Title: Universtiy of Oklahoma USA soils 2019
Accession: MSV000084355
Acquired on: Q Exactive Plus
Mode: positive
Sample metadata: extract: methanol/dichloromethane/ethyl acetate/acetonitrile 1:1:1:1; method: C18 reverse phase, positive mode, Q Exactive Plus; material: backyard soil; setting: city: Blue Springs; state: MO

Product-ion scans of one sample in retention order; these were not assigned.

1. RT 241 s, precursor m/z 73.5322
(56.0502, 100) (57.0342, 45)

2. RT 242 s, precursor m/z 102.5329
(56.9655, 100) (70.0131, 12) (79.0184, 50) (88.0235, 23)

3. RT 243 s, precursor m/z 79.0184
(56.9655, 6) (57.2979, 4) (61.0113, 20) (63.9984, 54) (72.3788, 6) (79.0217, 100)

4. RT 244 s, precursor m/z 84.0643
(56.0502, 100) (67.0549, 7)

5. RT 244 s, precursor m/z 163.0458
(56.9651, 1) (76.9280, 2) (80.9455, 16) (84.9601, 6) (98.9559, 4) (105.0334, 3) (116.9663, 25) (117.0699, 2) (122.0193, 7) (138.0342, 7) (139.9820, 49) (140.0297, 100) (163.0460, 49)

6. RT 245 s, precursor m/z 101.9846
(56.9654, 100) (61.0079, 1) (70.0131, 16) (79.0183, 60) (88.0235, 25)

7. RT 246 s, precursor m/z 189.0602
(56.9655, 42) (58.9615, 5) (84.9601, 100) (88.9530, 63) (91.0544, 4) (100.9914, 8) (102.9706, 10) (106.9630, 6) (107.0599, 4) (114.9710, 10) (124.9830, 5) (125.9861, 6) (129.9792, 6) (133.9886, 17) (137.9871, 16) (142.9939, 29) (143.9972, 6) (148.0182, 7) (151.9985, 5) (165.0072, 10) (165.9820, 18) (166.0289, 6) (172.0855, 5) (182.2344, 5)

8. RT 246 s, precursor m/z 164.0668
(56.9655, 3) (57.9337, 1) (81.9454, 2) (82.0142, 17) (84.9600, 2) (92.9423, 1) (100.0246, 100) (100.0565, 1) (102.0915, 1) (102.8677, 1) (105.0702, 1) (116.9660, 2) (117.9658, 3) (118.0350, 23) (118.0652, 2) (120.1019, 2) (123.0402, 19) (139.9819, 3) (140.0293, 6) (140.9821, 9) (141.0245, 32) (141.0504, 3) (164.0692, 2)

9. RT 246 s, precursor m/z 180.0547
(54.0345, 6) (56.9654, 100) (82.0655, 1) (84.9601, 2) (94.0234, 1) (97.9915, 31) (103.0070, 2) (116.0019, 16) (134.0123, 1) (139.0177, 3) (156.9737, 3) (159.9912, 2) (170.0123, 2) (174.9847, 26)

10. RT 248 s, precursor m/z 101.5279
(56.9654, 100) (59.0610, 1) (61.0078, 2) (70.0131, 20) (79.0183, 55) (88.0235, 14)

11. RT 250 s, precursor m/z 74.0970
(56.0502, 15) (57.0342, 6) (57.0705, 2) (74.0969, 100)

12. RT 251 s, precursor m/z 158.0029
(56.9654, 4) (60.9871, 2) (74.0240, 2) (78.9975, 24) (97.0078, 68) (106.9921, 60) (112.0759, 3) (112.1122, 3) (120.0236, 5) (125.0024, 100) (130.0078, 9) (148.0184, 13) (158.0027, 3)

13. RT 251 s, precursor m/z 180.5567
(54.0345, 24) (55.0379, 1) (56.9655, 100) (82.0655, 3) (84.9601, 3) (84.9965, 3) (85.0182, 3) (94.0232, 3) (97.9916, 34) (98.0241, 3) (98.9756, 2) (103.0068, 8) (107.9759, 2) (111.9686, 5) (116.0020, 15) (121.0171, 4) (125.9859, 3) (129.9789, 2) (134.0125, 2) (138.0129, 2) (139.0179, 3) (141.9810, 2) (143.9967, 2) (151.0177, 2) (159.9915, 8) (170.0120, 7) (174.9845, 3) (178.0024, 4)

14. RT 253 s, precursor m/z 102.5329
(56.9655, 100) (61.0079, 1) (70.0130, 10) (79.0183, 39) (88.0235, 18)

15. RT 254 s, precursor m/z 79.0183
(61.0114, 10) (63.9984, 68) (76.3160, 5) (79.0217, 100)

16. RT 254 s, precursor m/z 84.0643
(56.0502, 100)

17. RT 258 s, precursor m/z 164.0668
(54.0345, 5) (56.9653, 6) (57.0698, 1) (82.0142, 16) (91.0547, 2) (99.1095, 1) (99.9554, 1) (100.0246, 100) (113.9641, 1) (116.9665, 2) (117.9660, 3) (118.0348, 19) (118.0651, 1) (120.0215, 1) (120.1015, 3) (123.0403, 18) (139.9819, 3) (140.0293, 3) (140.9820, 6) (141.0247, 35) (141.0503, 3) (164.0693, 3)

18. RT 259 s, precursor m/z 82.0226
(54.0344, 2) (56.9654, 100) (71.0298, 2) (79.0184, 3)

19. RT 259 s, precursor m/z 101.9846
(56.9655, 100) (61.0079, 2) (70.0131, 18) (79.0183, 54) (88.0235, 24)

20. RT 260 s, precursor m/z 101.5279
(56.9654, 100) (59.0609, 1) (61.0077, 2) (70.0131, 19) (79.0183, 54) (88.0234, 15) (97.9915, 1)

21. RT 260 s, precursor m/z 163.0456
(56.9654, 5) (57.0705, 9) (76.9286, 2) (80.9454, 11) (84.9601, 8) (98.9557, 5) (98.9755, 6) (105.0336, 8) (107.0856, 1) (116.9663, 22) (116.9858, 5) (117.0703, 3) (119.0014, 1) (119.0541, 8) (122.0191, 6) (128.0595, 1) (129.0220, 1) (131.0375, 1) (131.0542, 2) (134.9965, 3) (138.0341, 8) (139.9820, 37) (140.0296, 100) (140.0585, 4) (145.0647, 3) (149.0482, 3) (163.0457, 49)

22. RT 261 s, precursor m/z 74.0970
(56.0502, 15) (57.0342, 7) (57.0706, 2) (74.0969, 100)

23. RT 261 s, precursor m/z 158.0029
(56.9655, 5) (60.9871, 2) (74.0240, 2) (78.9975, 22) (86.0967, 2) (97.0079, 65) (102.0133, 2) (106.9921, 56) (112.0761, 4) (112.1121, 4) (115.0468, 2) (120.0236, 7) (125.0025, 100) (130.0079, 12) (148.0181, 11) (158.0031, 4)

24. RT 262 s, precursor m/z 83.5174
(53.6176, 14) (56.0502, 100) (72.2632, 18)

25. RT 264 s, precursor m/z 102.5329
(56.9655, 100) (70.0131, 13) (79.0183, 43) (88.0235, 24)

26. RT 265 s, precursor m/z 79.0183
(50.4395, 5) (55.1538, 4) (61.0113, 18) (63.9983, 62) (70.9983, 6) (71.0019, 18) (72.3033, 5) (79.0217, 100)

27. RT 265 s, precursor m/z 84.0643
(56.0502, 100) (67.0548, 6)

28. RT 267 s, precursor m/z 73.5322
(56.0502, 100) (57.0344, 44) (57.0453, 6) (57.0704, 11) (58.0507, 5)

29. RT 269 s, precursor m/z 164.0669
(56.9655, 3) (64.9695, 1) (80.9454, 1) (82.0142, 16) (84.9599, 2) (91.0544, 1) (100.0247, 100) (105.0337, 3) (106.0370, 5) (116.9661, 2) (117.9660, 3) (118.0351, 20) (118.0651, 2) (123.0402, 19) (135.1046, 1) (139.0303, 1) (139.9819, 2) (140.0297, 8) (140.9823, 8) (141.0244, 34) (141.0510, 7) (164.0696, 4)

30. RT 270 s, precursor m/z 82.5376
(55.0549, 20) (56.9655, 100) (71.0297, 42)

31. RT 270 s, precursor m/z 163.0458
(56.9654, 1) (76.9284, 1) (80.9456, 13) (84.9600, 6) (95.0494, 3) (98.9559, 3) (105.0337, 46) (107.0856, 1) (116.9663, 18) (117.0699, 2) (122.0190, 8) (138.0339, 10) (139.9820, 37) (140.0297, 100) (145.0644, 2) (163.0457, 63)

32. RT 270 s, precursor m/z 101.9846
(56.9655, 100) (61.0077, 1) (70.0131, 13) (79.0183, 48) (88.0235, 24)

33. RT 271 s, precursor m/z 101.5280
(56.9654, 100) (59.0610, 1) (61.0078, 2) (70.0131, 19) (79.0183, 55) (88.0235, 15) (97.9916, 1)

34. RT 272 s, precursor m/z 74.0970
(56.0502, 14) (57.0342, 6) (57.0706, 2) (70.6374, 2) (74.0969, 100)

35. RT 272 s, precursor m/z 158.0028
(56.0500, 1) (56.9655, 6) (70.0656, 2) (78.9975, 23) (97.0079, 71) (106.9921, 63) (112.0757, 3) (112.1124, 5) (113.0600, 2) (115.0466, 4) (120.0237, 8) (125.0025, 100) (130.0079, 13) (148.0181, 13) (158.0026, 4)

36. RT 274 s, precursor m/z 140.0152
(56.9655, 27) (57.9356, 2) (74.0969, 100) (80.9456, 2) (112.0759, 1) (114.0890, 11) (116.9659, 8) (116.9724, 6)

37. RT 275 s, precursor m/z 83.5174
(56.0501, 100)

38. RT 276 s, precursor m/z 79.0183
(61.0114, 23) (62.1336, 5) (63.9984, 51) (68.6765, 5) (71.0917, 4) (72.3781, 6) (74.3983, 5) (79.0216, 100)

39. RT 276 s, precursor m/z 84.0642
(56.0502, 100) (67.0550, 3)

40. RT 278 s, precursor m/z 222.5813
(54.0345, 11) (56.9655, 29) (70.9809, 3) (84.9964, 5) (97.9917, 5) (100.0235, 3) (103.0069, 16) (107.9757, 4) (121.0173, 7) (125.9863, 5) (140.0018, 4) (158.0123, 3) (158.9695, 7) (163.0176, 7) (170.0120, 7) (171.9915, 5) (174.9848, 4) (176.9804, 100) (181.0284, 3) (181.9858, 8) (182.0114, 4) (184.0279, 11) (188.0229, 19) (194.9913, 12) (199.9964, 72) (200.0220, 4) (202.0386, 21) (206.0333, 3)

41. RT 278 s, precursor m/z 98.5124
(56.9655, 100) (70.0657, 2)

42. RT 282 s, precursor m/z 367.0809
(56.9654, 21) (70.9809, 3) (84.9601, 100) (102.9704, 13) (103.0069, 10) (120.9809, 3) (121.0171, 6) (125.9864, 5) (140.0013, 4) (158.0121, 5) (163.0177, 4) (181.0284, 2) (184.0279, 4) (188.0227, 6) (191.0125, 23) (202.0383, 15) (209.0228, 21) (210.0072, 11) (214.0284, 2) (220.0484, 3) (228.0174, 13) (235.0380, 4) (242.0335, 2) (251.0347, 3) (253.0481, 4) (263.0331, 8) (281.0443, 2) (367.0805, 45)

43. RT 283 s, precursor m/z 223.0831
(54.0345, 32) (56.9654, 100) (70.9810, 8) (84.9964, 17) (97.9916, 13) (100.0234, 8) (103.0068, 54) (107.9758, 11) (121.0172, 19) (125.9862, 13) (140.0017, 11) (158.0122, 8) (163.0176, 21) (170.0121, 22) (171.9915, 14) (176.9804, 64) (181.0282, 7) (181.9863, 6) (182.0120, 14) (184.0279, 36) (188.0228, 52) (194.9909, 6) (195.0079, 6) (199.9965, 44) (200.0229, 10) (202.0385, 55) (207.0437, 7) (211.0386, 7)

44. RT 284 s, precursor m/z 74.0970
(56.0502, 14) (57.0341, 6) (57.0705, 3) (70.5505, 2) (74.0969, 100)

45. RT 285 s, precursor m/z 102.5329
(56.9655, 100) (70.0131, 12) (79.0184, 39) (88.0235, 20)

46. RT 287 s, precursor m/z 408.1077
(56.9655, 11) (84.9601, 100) (102.9709, 11) (103.0070, 7) (124.9941, 5) (140.0015, 8) (151.0034, 5) (184.0262, 6) (191.0125, 26) (195.8837, 5) (202.0383, 9) (209.0232, 23) (225.0554, 5) (228.0172, 6) (263.0323, 6) (367.0371, 8) (367.0806, 90) (367.9055, 5) (385.0922, 25)

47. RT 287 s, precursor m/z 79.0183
(51.0812, 5) (61.0112, 19) (61.7697, 4) (63.9983, 57) (79.0216, 100)

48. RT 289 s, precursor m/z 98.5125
(56.9655, 100) (70.0656, 2)

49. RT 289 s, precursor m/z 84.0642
(55.0548, 3) (56.0502, 100) (67.0549, 3)

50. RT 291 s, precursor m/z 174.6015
(56.9654, 15) (58.9611, 19) (72.9376, 8) (84.9601, 100) (92.9500, 37) (99.0037, 6) (99.9873, 19) (102.9706, 14) (110.9604, 8) (113.9637, 23) (117.9976, 7) (119.0856, 3) (122.0193, 16) (123.0229, 9) (125.9862, 8) (131.9742, 7) (133.0073, 3) (133.1006, 3) (139.0828, 3) (141.9584, 15) (143.9965, 9) (148.0882, 11) (150.0140, 9) (151.0173, 14) (154.0878, 7) (154.9904, 3) (159.9685, 12) (163.0929, 11)

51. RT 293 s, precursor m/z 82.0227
(56.9655, 100) (58.5053, 5) (59.7219, 2) (67.5104, 20) (71.1287, 5) (71.1323, 3) (76.1702, 2) (76.5158, 11) (79.0184, 4) (79.6379, 2)
